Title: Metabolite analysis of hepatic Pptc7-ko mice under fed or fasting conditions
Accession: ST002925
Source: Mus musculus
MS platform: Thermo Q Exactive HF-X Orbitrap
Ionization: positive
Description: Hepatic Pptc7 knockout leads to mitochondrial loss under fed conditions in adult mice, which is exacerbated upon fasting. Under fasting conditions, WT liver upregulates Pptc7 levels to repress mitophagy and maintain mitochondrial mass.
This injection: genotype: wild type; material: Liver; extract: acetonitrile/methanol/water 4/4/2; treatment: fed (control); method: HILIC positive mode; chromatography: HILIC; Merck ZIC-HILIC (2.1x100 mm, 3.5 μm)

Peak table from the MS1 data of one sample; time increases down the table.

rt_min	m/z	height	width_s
21.31	138.1277	2.6e5	17
21.41	512.5039	3.8e5	16
21.41	96.0449	2.6e5	101
21.52	540.5352	3.1e5	20
21.62	130.1592	5.6e5	40
21.76	138.0581	7.6e5	9
21.95	376.2594	1.5e6	18
21.95	393.2859	1.3e6	18
21.98	701.4096	2.6e6	49
21.98	332.3311	1.3e6	15
21.98	256.2998	4.4e5	19
21.98	703.4134	4.1e5	39
21.98	140.0682	3.7e5	18
21.98	682.4868	3.6e5	65
21.98	767.4386	2.7e5	14
21.98	433.0046	2.6e5	11
21.99	268.9984	2.2e6	18
21.99	146.0189	2.2e6	77
21.99	104.1075	2.1e6	13
21.99	284.9724	1.0e6	19
21.99	202.9693	1.0e6	20
21.99	460.2694	8.1e5	26
21.99	120.9665	7.0e5	10
21.99	351.0014	5.2e5	17
21.99	473.2649	3.0e5	15
22.00	366.9755	3.0e5	15
22.00	287.9468	2.2e5	24
22.01	453.1674	1.0e6	39
22.01	136.0483	7.3e5	70
22.01	271.9729	2.9e5	22
22.01	758.5690	2.8e5	10
22.04	681.4837	1.6e6	65
22.04	708.5117	1.5e6	27
22.04	702.4129	1.2e6	39
22.04	120.9665	6.7e5	3
22.04	300.9464	2.9e5	16
22.04	279.0933	2.4e5	67
22.05	607.3912	3.8e5	64
22.08	80.9485	2.4e5	14
22.10	104.1075	2.1e6	47
22.10	86.0970	5.7e5	15
22.12	120.9665	7.7e5	5
22.12	79.9904	7.1e5	5
22.12	136.9403	5.3e5	19
22.12	218.9433	3.7e5	18
22.13	437.1935	1.3e6	67
22.13	454.1708	3.0e5	36
22.15	120.9665	7.1e5	40
22.16	189.9699	3.9e5	69
22.17	414.2152	3.3e5	65
22.17	128.1071	2.8e5	42
22.19	687.4423	8.5e5	64
22.19	726.4622	7.3e5	65
22.19	512.5040	3.3e5	64
22.20	432.2381	8.6e5	64
22.20	212.0951	3.1e5	57
22.22	398.2414	1.1e6	53
22.22	118.0865	7.1e5	24
22.24	416.2147	6.0e5	64
22.26	289.2566	4.4e5	56
22.26	727.4657	3.9e5	64
22.27	399.2449	2.2e5	51
22.28	216.0665	2.6e5	39
22.30	119.0858	2.5e5	64
22.32	74.0607	6.2e5	58
22.32	147.0764	4.5e5	53
22.35	126.0221	8.7e5	39
22.36	143.0816	3.4e5	71
22.37	79.9903	1.1e6	17
22.37	118.0865	7.7e5	43
22.37	90.0555	3.8e5	57
22.37	207.1241	3.1e5	58
22.37	106.0461	2.4e5	57
22.38	90.0919	5.4e5	57
22.39	111.0920	5.9e5	74
22.40	288.2532	2.6e6	56
22.40	415.2113	2.2e6	64
22.43	798.5081	8.8e5	50
22.43	272.2583	2.8e5	59
22.43	132.1020	2.6e5	56
22.44	776.5124	7.9e5	50
22.44	338.3416	2.6e5	55
22.46	138.1278	2.1e6	59
22.46	79.9903	9.6e5	35
22.46	86.0970	6.7e5	24
22.47	122.0967	5.0e5	43
22.49	230.1400	3.2e5	61
22.51	750.5225	3.9e5	50
22.51	137.0652	3.7e5	53
22.51	194.0846	3.3e5	69
22.51	438.3789	3.2e5	64
22.51	570.4577	2.6e5	64
22.51	139.1311	2.3e5	59
22.61	104.0711	2.8e5	59
22.78	770.4132	2.8e5	50
22.78	695.4993	2.5e5	50
22.83	277.9219	1.1e6	15
22.84	233.9709	4.6e5	39
22.84	224.8922	3.2e5	57
22.88	86.0970	7.6e5	31
